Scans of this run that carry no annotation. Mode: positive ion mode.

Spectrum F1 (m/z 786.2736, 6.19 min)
184.0735 100
185.0764 43
784.5790 37
186.0776 26
125.0011 8
186.0997 4

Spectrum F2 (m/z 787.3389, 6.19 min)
184.0736 100
186.0787 79
185.0724 34
185.0867 10

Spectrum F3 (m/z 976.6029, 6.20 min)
782.5684 100
976.5975 19
184.0732 12

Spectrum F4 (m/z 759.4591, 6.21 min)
184.0742 100
185.0765 30
757.1677 9
125.0007 7

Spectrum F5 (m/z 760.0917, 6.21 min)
184.0742 100
185.0769 18
125.0007 5

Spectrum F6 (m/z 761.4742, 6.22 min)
184.0739 100
185.0767 41
186.0780 29
759.1617 4
187.0811 4

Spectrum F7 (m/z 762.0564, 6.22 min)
184.0737 100
185.0773 44
186.0776 33
125.0009 6
187.0814 4

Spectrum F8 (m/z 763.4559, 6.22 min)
184.0728 100
186.0779 65
185.0769 40
187.0814 23
623.4985 17
420.1348 11
188.0833 8
188.0978 6

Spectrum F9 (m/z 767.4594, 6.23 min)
184.0733 100
626.5140 79
758.5731 79
624.5125 20
759.5668 17
626.5532 12
185.0770 12
625.5010 9
625.5283 6

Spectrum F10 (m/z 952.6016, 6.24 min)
758.5681 100
952.5957 16
184.0737 13

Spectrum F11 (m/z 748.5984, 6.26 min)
184.0739 100
607.5065 28
361.2749 12
185.0758 11
388.2643 7

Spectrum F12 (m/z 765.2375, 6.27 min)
624.5074 100
623.5018 97

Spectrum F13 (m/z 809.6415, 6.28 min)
184.0743 100
185.0768 29
807.0204 11
125.0008 6

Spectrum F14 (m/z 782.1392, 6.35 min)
184.0742 100
124.9988 7
722.4805 7
599.5021 5

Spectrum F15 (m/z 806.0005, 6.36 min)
184.0755 100
746.4909 42
785.5987 37
784.5639 33
747.4921 26
747.5699 26
785.5837 18
786.5833 16
785.5666 16
784.6068 12
185.0785 12
747.6020 8
86.0965 5
125.0019 5

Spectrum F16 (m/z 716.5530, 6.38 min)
575.5034 100
716.5484 81
184.0737 19

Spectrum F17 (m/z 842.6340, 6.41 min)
784.5848 100
184.0741 22

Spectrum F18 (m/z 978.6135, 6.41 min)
784.5843 100
978.6165 18
184.0728 11

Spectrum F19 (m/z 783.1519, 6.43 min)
184.0738 100
125.0027 4

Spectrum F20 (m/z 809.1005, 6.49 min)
184.0738 100
125.0006 5

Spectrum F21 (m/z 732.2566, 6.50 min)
184.0733 100
125.0008 6
185.0775 6
713.5945 4

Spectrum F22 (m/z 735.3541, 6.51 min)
184.0734 100
185.0756 14
125.0010 5

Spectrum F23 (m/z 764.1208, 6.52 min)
579.5329 100
694.5092 20
705.4877 13
570.5137 10
742.5743 9
184.0716 5
705.5089 5
623.4922 4

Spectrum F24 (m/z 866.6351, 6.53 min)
808.5797 100
184.0734 22
464.3430 6
807.4771 6
863.8927 6

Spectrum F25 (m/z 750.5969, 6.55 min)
386.2778 100
387.2794 79
609.5172 56
385.2740 47
365.2636 36
364.2623 33
184.0726 21
366.2664 20
732.5208 7
608.5151 7
510.2882 6
509.2847 6
607.5046 5

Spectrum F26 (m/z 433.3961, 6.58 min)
433.3940 100
165.0917 54
166.0945 39
167.0975 21
195.0397 3
69.0725 3
112.1201 2
98.1068 2

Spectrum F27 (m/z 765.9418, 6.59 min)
184.0735 100
580.5401 95
760.5836 83
125.0002 20
625.5181 18
186.0786 13
496.3393 12
185.0752 11
579.5271 10
166.0640 7
184.8574 6
577.5382 6
504.3394 5
478.3213 5
187.0789 4

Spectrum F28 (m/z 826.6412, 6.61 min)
826.6384 100
768.5835 63
184.0760 53
768.6232 17
641.5485 7
185.0785 3

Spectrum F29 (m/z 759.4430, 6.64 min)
184.0735 100
185.0761 21
186.0775 5

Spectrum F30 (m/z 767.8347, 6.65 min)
626.5195 100
184.0725 65
185.0767 9
625.5147 9
582.5467 4

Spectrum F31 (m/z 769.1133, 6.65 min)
184.0730 100
760.5842 41

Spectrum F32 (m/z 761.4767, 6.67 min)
184.0743 100
185.0765 33
759.1740 10
125.0008 7

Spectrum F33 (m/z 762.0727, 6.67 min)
184.0742 100
185.0770 18
125.0007 5

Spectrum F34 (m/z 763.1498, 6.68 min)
184.0738 100
185.0769 29
186.0784 12
125.0007 6

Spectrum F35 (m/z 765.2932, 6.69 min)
580.5377 100
579.5309 66
184.0719 31
186.0775 22
185.0755 22
763.6021 11
763.5691 7
187.0813 4

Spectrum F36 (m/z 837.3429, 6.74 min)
184.0743 100
834.5977 24
185.0771 20
186.0783 9
125.0010 6

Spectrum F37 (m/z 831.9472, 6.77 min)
184.0735 100
772.5586 38
648.5704 25
820.5995 21
185.0760 15
810.5865 15
649.5014 12
772.5950 8
186.0829 8
810.6001 5

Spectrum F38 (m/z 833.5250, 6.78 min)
774.5117 100
650.5206 98
649.5148 22
773.5098 16
184.0736 8
146.9800 8
628.5238 5
830.9326 4

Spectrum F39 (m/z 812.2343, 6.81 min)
184.0737 100
185.0763 15
125.0001 6

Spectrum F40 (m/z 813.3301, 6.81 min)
184.0734 100
185.0766 30
186.0779 12
125.0000 4

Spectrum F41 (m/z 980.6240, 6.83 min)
786.5997 100
980.6358 16
184.0733 13

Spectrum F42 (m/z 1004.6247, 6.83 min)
810.6031 100
1004.6256 18
184.0729 12

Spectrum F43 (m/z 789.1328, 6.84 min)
184.0737 100
185.0767 28
186.0777 11
125.0002 5

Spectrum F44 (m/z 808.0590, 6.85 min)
184.0737 100
787.6005 49
788.6262 22
652.5477 16
749.5055 15
786.6117 13
786.5778 12
125.0021 11
788.6004 10
185.0760 9

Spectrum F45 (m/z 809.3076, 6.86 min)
184.0737 100
626.5201 17
750.5154 14
749.5081 11
786.6091 8
625.5152 7
791.6469 5
124.9996 5
787.6212 5
807.1085 4

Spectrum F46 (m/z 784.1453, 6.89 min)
184.0728 100
185.0775 9
86.0949 4

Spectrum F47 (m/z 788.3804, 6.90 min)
184.0736 100
185.0764 24
186.0779 6
125.0000 5
786.1177 5

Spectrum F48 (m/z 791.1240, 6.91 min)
184.0715 100
185.0789 70
186.0763 34
605.5448 23
649.5012 13
187.0851 5
164.0173 5

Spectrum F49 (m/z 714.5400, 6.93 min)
714.5349 100
337.2743 67
378.2747 48
573.5264 25
696.5536 14
376.2593 9
325.2758 6
280.3059 4
369.3522 3

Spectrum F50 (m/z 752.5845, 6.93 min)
611.5363 100
360.2612 50
361.2645 32
393.2952 29
359.2570 27
392.2911 23
363.2874 22
394.2986 16
390.2760 8
337.2726 7
388.2939 5
734.5428 4

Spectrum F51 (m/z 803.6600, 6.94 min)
803.6581 100
184.0734 32
745.5933 13
744.5840 2
801.0837 1

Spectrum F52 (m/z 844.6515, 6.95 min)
786.5984 100
184.0729 25

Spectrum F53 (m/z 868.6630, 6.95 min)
810.6000 100
868.6558 13
184.0745 13

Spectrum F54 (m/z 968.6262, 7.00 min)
774.6000 100
968.6329 26
184.0737 10

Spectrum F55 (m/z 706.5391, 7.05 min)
706.5328 100
385.2774 68
689.5213 44
361.2798 38
311.2381 19
671.5027 18
565.5295 12
184.0789 11
185.1367 10
184.0711 9
565.5034 8
361.2601 7
241.1986 5
203.1776 5
213.1673 4
81.0763 3
269.2272 3

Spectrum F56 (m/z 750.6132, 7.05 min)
750.6144 100
184.0737 78
359.2569 69
392.2959 37
609.5198 23
390.2744 22
361.2744 16
746.6065 12
185.0740 10
732.5312 10
187.0803 9
124.9997 8
361.2662 7
748.2466 6
186.0749 6
361.2983 6
390.2930 4
748.1752 4

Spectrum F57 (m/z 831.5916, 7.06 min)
831.5967 100
184.0729 64
812.6156 44
506.3594 8
629.5551 7
185.0771 7
772.6153 7
524.3748 7
760.6172 5
648.5658 5
689.4660 5
812.6487 5
773.6204 5
124.9979 4
198.0851 3
772.5508 3
528.3511 3
186.0832 3

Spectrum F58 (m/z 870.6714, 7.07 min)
812.6154 100
184.0735 17

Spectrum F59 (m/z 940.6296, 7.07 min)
746.6061 100
940.6274 34
184.0735 10

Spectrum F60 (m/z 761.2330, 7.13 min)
184.0734 100
185.0778 19
758.2381 6
742.6168 6
125.0013 5

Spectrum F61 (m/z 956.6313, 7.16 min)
762.6013 100
956.6278 23
184.0732 12

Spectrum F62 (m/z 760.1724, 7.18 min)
184.0733 100

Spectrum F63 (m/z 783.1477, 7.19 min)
184.0739 100
723.5543 68
599.5524 59
385.2711 53
392.2989 46
294.3121 39
385.2975 11
125.0019 11
759.6299 11
185.0956 8
157.1019 7
312.3228 7

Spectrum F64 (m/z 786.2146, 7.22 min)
184.0737 100
767.6442 5
124.9999 4

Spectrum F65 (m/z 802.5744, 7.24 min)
802.5702 100
385.2736 26
418.3083 15
184.0730 11
661.5562 7
800.0248 1
508.2753 1
742.5282 1

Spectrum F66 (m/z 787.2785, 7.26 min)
184.0738 100
185.0769 17
125.0009 5
768.6446 5

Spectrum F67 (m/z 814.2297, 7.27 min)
184.0737 100
185.0768 27
186.0773 9
795.6619 5
125.0014 4

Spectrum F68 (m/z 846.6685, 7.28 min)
788.6148 100
184.0737 78

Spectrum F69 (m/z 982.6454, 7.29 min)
788.6174 100
982.6447 22
184.0741 13

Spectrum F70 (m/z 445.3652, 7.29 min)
445.3718 100
139.0764 34
289.2929 21
149.0960 15
221.1175 14
111.1185 10
195.0431 9
195.1022 9
193.0898 8
427.0111 6
55.0252 2

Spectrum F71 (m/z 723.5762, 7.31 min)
582.5443 100
580.5385 27
581.5405 22

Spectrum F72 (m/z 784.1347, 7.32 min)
184.0735 100
724.5493 18
724.5835 9
601.5234 8

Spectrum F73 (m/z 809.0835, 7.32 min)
809.0895 100
625.5689 98
749.5728 97
184.0718 78
624.5739 10

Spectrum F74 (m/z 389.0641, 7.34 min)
195.0359 100
116.9689 38
371.0534 14
389.0625 7
134.9789 5

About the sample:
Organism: Homo sapiens
Material: plasma
Method: QTOF positive mode
Study: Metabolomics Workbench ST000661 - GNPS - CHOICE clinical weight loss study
